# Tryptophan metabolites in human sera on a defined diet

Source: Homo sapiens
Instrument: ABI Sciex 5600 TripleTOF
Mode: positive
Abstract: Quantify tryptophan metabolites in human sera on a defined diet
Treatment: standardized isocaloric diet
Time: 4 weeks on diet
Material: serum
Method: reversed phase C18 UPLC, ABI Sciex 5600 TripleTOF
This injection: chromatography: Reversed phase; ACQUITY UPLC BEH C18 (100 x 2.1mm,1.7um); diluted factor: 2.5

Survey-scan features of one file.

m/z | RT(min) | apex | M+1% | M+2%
187.080 | 11.62 | 4.2e2 | - | -
352.350 | 11.62 | 3.5e2 | - | -
222.172 | 11.62 | 3.2e2 | - | -
424.201 | 11.62 | 3.2e2 | - | -
477.358 | 11.62 | 2.7e2 | - | -
365.234 | 11.62 | 2.4e2 | - | -
433.329 | 11.62 | 2.1e2 | - | -
169.139 | 11.62 | 1.2e2 | - | -
359.244 | 11.62 | 1.2e2 | - | -
97.072 | 11.62 | 7.6e1 | - | -
325.285 | 11.65 | 1.6e2 | - | -
239.151 | 11.65 | 1.2e2 | - | -
97.108 | 11.65 | 8.2e1 | - | -
401.299 | 11.69 | 3.1e2 | - | -
197.173 | 11.69 | 2.9e2 | - | -
153.141 | 11.69 | 2.5e2 | - | -
234.115 | 11.69 | 1.6e2 | - | -
244.217 | 11.73 | 6.1e2 | - | -
339.304 | 11.73 | 1.5e2 | - | -
423.365 | 11.73 | 1.4e2 | - | -
425.262 | 11.73 | 8.4e1 | - | -
335.220 | 11.77 | 4.3e2 | - | -
326.269 | 11.77 | 3.3e2 | - | -
297.293 | 11.77 | 1.8e2 | - | -
273.197 | 11.77 | 1.7e2 | - | -
249.174 | 11.77 | 1.5e2 | - | -
269.167 | 11.77 | 1.1e2 | - | -
222.208 | 11.77 | 8.7e1 | - | -
200.182 | 11.77 | 8.2e1 | - | -
295.184 | 11.81 | 6.1e2 | - | -
356.248 | 11.81 | 6.0e2 | - | -
235.193 | 11.81 | 5.2e2 | - | -
279.123 | 11.81 | 2.4e2 | - | -
336.164 | 11.81 | 2.1e2 | - | -
265.208 | 11.81 | 9.5e1 | - | -
457.354 | 11.81 | 8.1e1 | - | -
221.141 | 11.85 | 1.4e2 | - | -
94.073 | 11.85 | 1.0e2 | - | -
139.124 | 11.88 | 5.3e2 | - | -
253.207 | 11.88 | 4.8e2 | - | -
